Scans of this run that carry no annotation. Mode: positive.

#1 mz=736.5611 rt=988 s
[595.457=1.00; 235.112=0.20; 678.536=0.16; 183.997=0.13; 718.473=0.11; 209.102=0.06; 550.482=0.05; 417.266=0.05; 313.277=0.04; 692.195=0.04; 676.322=0.04; 255.250=0.03; 405.252=0.03; 570.360=0.03; 339.352=0.03; 551.512=0.03; 724.930=0.03; 613.420=0.03; 207.042=0.03; 719.205=0.03; 509.361=0.02; 638.618=0.02]

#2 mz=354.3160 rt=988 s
[354.316=1.00; 353.304=0.18; 354.229=0.05; 354.351=0.02; 354.370=0.01; 354.393=0.01; 353.210=0.01]

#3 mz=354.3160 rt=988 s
[280.218=1.00; 103.090=1.00; 337.342=0.67; 308.255=0.66; 309.332=0.37; 338.251=0.36; 175.094=0.29; 319.277=0.27; 344.857=0.24; 242.141=0.20; 239.085=0.18; 320.191=0.17; 225.140=0.16; 161.011=0.15; 149.011=0.13; 335.351=0.13; 318.325=0.12; 232.034=0.12; 311.165=0.11; 214.211=0.11; 171.076=0.10; 282.184=0.10]

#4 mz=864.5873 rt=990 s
[607.638=1.00; 258.018=0.57; 763.612=0.22; 607.001=0.13; 806.657=0.13; 566.220=0.11; 324.232=0.10; 679.618=0.07; 240.143=0.06; 571.675=0.05; 643.696=0.04; 804.714=0.04; 762.709=0.04; 847.423=0.04; 465.419=0.03; 788.640=0.03; 573.251=0.03; 494.782=0.03; 385.252=0.03; 551.682=0.03; 450.440=0.03; 805.631=0.03]

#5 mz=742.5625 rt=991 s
[184.096=1.00; 570.549=0.78; 684.535=0.39; 724.405=0.24; 679.529=0.23; 576.233=0.20; 683.633=0.19; 571.603=0.19; 460.307=0.18; 346.391=0.18; 518.391=0.13; 666.393=0.13; 560.494=0.11; 668.443=0.10; 374.142=0.10; 588.524=0.09; 426.983=0.09; 577.636=0.08; 725.584=0.08; 406.350=0.07; 487.411=0.07; 313.191=0.07]

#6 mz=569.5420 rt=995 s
[225.248=1.00; 253.300=0.45; 327.342=0.36; 135.035=0.25; 254.262=0.21; 270.292=0.19; 495.516=0.17; 121.081=0.16; 157.155=0.14; 163.151=0.12; 171.084=0.12; 209.152=0.11; 149.177=0.10; 155.138=0.09; 177.154=0.09; 173.167=0.08; 363.307=0.08; 522.869=0.07; 403.443=0.06; 347.304=0.06; 151.185=0.06; 172.190=0.06]

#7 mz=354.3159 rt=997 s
[295.213=1.00; 244.148=0.63; 296.196=0.57; 280.293=0.49; 270.288=0.39; 319.658=0.37; 186.806=0.35; 349.107=0.34; 297.192=0.33; 309.267=0.30; 151.164=0.27; 252.296=0.27; 137.169=0.26; 272.291=0.24; 262.303=0.24; 194.206=0.24; 230.056=0.23; 279.239=0.22; 204.124=0.19; 213.223=0.19; 172.116=0.18; 318.336=0.18]

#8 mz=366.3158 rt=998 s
[366.316=1.00; 284.296=0.02]

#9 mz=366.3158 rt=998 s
[284.294=1.00; 349.157=0.14; 348.213=0.10; 282.267=0.09; 350.961=0.06; 349.922=0.05; 279.097=0.05; 159.078=0.05; 97.047=0.04; 248.268=0.04; 321.361=0.04; 363.099=0.04; 324.259=0.04; 273.257=0.04; 147.115=0.04; 291.282=0.03; 295.036=0.03; 242.226=0.03; 185.083=0.03; 266.190=0.03; 239.156=0.03; 215.107=0.03]

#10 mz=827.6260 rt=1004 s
[570.521=1.00; 258.022=0.57; 726.534=0.23; 767.676=0.20; 768.531=0.18; 571.666=0.10; 644.578=0.06; 643.672=0.03; 585.378=0.03; 725.448=0.03; 642.523=0.03; 257.046=0.02; 769.292=0.02; 235.130=0.02; 184.095=0.02; 663.415=0.01; 793.657=0.01; 569.360=0.01; 529.608=0.01; 808.311=0.01; 374.093=0.01; 511.385=0.01]

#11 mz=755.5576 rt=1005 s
[184.074=1.00; 570.548=0.46; 185.077=0.13; 272.296=0.04; 225.221=0.03; 299.258=0.03; 121.100=0.02; 109.101=0.02; 135.117=0.02; 346.333=0.02; 359.330=0.01; 554.554=0.01; 275.207=0.01; 95.085=0.01; 473.576=0.01; 124.999=0.01; 149.979=0.01; 240.178=0.01; 138.077=0.01; 304.054=0.01]

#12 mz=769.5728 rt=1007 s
[227.231=1.00; 584.636=0.70; 753.841=0.27; 613.590=0.27; 423.959=0.25; 362.221=0.20; 255.247=0.19; 630.318=0.19; 361.333=0.19; 570.469=0.18; 628.643=0.18; 717.334=0.17; 663.175=0.16; 711.639=0.16; 752.168=0.15; 751.140=0.14; 382.297=0.14; 199.220=0.14; 436.308=0.13; 645.537=0.13; 642.299=0.13; 671.584=0.12]

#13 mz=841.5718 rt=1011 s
[599.381=1.00; 454.349=0.81; 626.682=0.80; 480.323=0.66; 773.741=0.66; 659.697=0.66; 747.575=0.57; 450.273=0.54; 303.092=0.47; 719.518=0.46; 563.586=0.44; 782.341=0.43; 805.638=0.41; 537.723=0.41; 584.510=0.35; 267.041=0.34; 806.555=0.33; 667.539=0.30; 778.268=0.29; 582.602=0.29; 669.756=0.29; 656.964=0.29]

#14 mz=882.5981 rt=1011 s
[625.611=1.00; 258.079=0.46; 184.067=0.24; 781.410=0.22; 626.700=0.13; 864.526=0.11; 457.194=0.06; 776.944=0.05; 806.194=0.04; 697.852=0.04; 821.460=0.04; 824.615=0.04; 833.765=0.03; 799.456=0.03; 624.549=0.03; 808.469=0.03; 627.682=0.03; 442.098=0.02; 580.367=0.02; 737.612=0.02; 287.267=0.02; 277.183=0.02]

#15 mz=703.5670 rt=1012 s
[183.981=1.00; 184.960=0.31; 185.992=0.16; 685.575=0.13; 684.915=0.02]

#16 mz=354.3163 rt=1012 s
[354.316=1.00; 353.305=0.14; 354.230=0.03; 353.342=0.01; 354.395=0.01; 354.248=0.01]

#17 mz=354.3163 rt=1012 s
[336.372=1.00; 337.246=0.99; 103.105=0.58; 290.293=0.48; 220.154=0.39; 99.121=0.38; 175.135=0.36; 289.264=0.28; 200.172=0.27; 292.356=0.27; 208.204=0.25; 172.949=0.19; 191.181=0.17; 194.131=0.16; 294.179=0.14; 210.103=0.14; 215.171=0.14; 335.274=0.13; 298.296=0.13; 177.172=0.13; 312.342=0.13; 271.257=0.13]

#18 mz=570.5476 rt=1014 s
[272.226=1.00; 225.123=0.60; 254.221=0.26; 570.555=0.24; 328.252=0.15; 134.997=0.12; 496.440=0.10; 371.091=0.07; 149.113=0.07; 121.054=0.06; 271.274=0.06; 207.077=0.06; 137.007=0.05; 123.061=0.05; 403.266=0.05; 151.038=0.04; 158.070=0.04; 163.133=0.04; 283.285=0.04; 172.175=0.04; 514.531=0.03; 299.239=0.03]

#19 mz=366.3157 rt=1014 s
[366.316=1.00; 284.296=0.01; 331.336=0.01; 349.348=0.01]

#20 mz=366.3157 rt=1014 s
[349.311=1.00; 331.323=0.47; 284.234=0.21; 254.133=0.06; 226.241=0.05; 282.284=0.05; 310.324=0.05; 296.199=0.05; 198.147=0.04; 97.069=0.04; 177.169=0.04; 348.213=0.03; 240.265=0.03; 184.182=0.03; 170.107=0.03; 283.251=0.03; 219.205=0.02; 151.129=0.02; 149.196=0.02; 212.130=0.02; 247.176=0.02; 111.125=0.02]

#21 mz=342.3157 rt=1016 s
[342.316=1.00; 341.304=0.18; 342.222=0.07; 342.347=0.02; 341.359=0.02; 342.368=0.01; 341.209=0.01; 342.129=0.01; 342.388=0.01]

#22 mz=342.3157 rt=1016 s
[325.304=1.00; 284.198=0.89; 300.250=0.80; 167.105=0.79; 327.738=0.78; 268.293=0.78; 232.199=0.75; 330.183=0.62; 264.332=0.57; 327.080=0.55; 295.235=0.55; 310.291=0.54; 217.222=0.53; 180.226=0.53; 212.072=0.52; 184.142=0.42; 260.960=0.39; 307.163=0.35; 138.107=0.33; 230.191=0.30; 297.017=0.29; 159.183=0.27]

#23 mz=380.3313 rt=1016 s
[380.332=1.00; 379.319=0.29; 380.241=0.04; 379.231=0.01; 380.418=0.01]

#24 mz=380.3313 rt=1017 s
[297.290=1.00; 268.229=0.65; 298.365=0.58; 363.389=0.55; 256.225=0.52; 311.273=0.52; 371.369=0.44; 282.223=0.35; 324.372=0.34; 240.259=0.22; 323.355=0.22; 213.126=0.22; 211.196=0.20; 284.222=0.20; 247.188=0.19; 253.275=0.18; 375.390=0.17; 310.314=0.17; 314.120=0.15; 352.129=0.15; 197.222=0.14; 250.232=0.14]

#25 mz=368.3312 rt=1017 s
[368.332=1.00; 367.320=0.33; 368.244=0.07; 368.419=0.03; 367.235=0.01; 367.376=0.01; 368.399=0.01; 368.386=0.01]

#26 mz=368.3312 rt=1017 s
[350.336=1.00; 351.387=0.51; 199.923=0.30; 332.353=0.28; 333.358=0.17; 227.224=0.17; 286.305=0.13; 284.237=0.12; 297.294=0.10; 253.125=0.09; 186.126=0.08; 294.266=0.08; 270.237=0.07; 255.300=0.07; 333.999=0.07; 308.259=0.07; 312.378=0.07; 126.123=0.07; 276.182=0.07; 157.076=0.06; 239.229=0.06; 210.217=0.06]

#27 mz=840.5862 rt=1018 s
[583.541=1.00; 258.009=0.84; 739.514=0.28; 738.689=0.11; 582.579=0.09; 324.328=0.09; 361.212=0.08; 544.340=0.08; 542.293=0.07; 551.596=0.07; 808.409=0.06; 807.448=0.06; 711.467=0.04; 584.372=0.04; 533.055=0.04; 368.238=0.04; 641.752=0.04; 543.367=0.03; 341.759=0.03; 727.737=0.03; 653.592=0.03; 655.833=0.03]

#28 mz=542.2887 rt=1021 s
[441.216=1.00; 287.180=0.39; 269.209=0.34; 510.271=0.04; 455.267=0.04; 255.979=0.03; 374.351=0.02; 524.509=0.02; 523.699=0.02; 273.923=0.02; 259.177=0.01; 288.024=0.01; 525.459=0.01]

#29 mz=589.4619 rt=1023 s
[572.423=1.00; 251.292=0.82; 265.308=0.59; 531.541=0.55; 339.293=0.52; 313.272=0.35; 515.620=0.20; 325.343=0.19; 571.506=0.18; 163.130=0.17; 135.116=0.17; 422.444=0.16; 327.327=0.15; 321.335=0.14; 423.386=0.14; 263.331=0.13; 307.382=0.13; 353.430=0.11; 137.008=0.10; 233.254=0.10; 253.137=0.09; 149.157=0.08]

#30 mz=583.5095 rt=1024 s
[279.188=1.00; 565.434=0.51; 491.456=0.30; 269.148=0.22; 509.514=0.21; 285.155=0.17; 267.187=0.10; 547.486=0.09; 203.143=0.09; 277.176=0.08; 287.202=0.07; 201.143=0.07; 261.235=0.06; 135.025=0.06; 416.386=0.06; 189.125=0.05; 271.137=0.05; 425.481=0.05; 187.095=0.04; 303.153=0.04; 397.263=0.04; 174.972=0.04]

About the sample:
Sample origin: Homo sapiens
Mass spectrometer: LTQ Orbitrap Velos
Treatment: SARS-CoV-2 infection (USA-WA1/2020)
Strain: HEK293T-ACE2
Material: cells
Title: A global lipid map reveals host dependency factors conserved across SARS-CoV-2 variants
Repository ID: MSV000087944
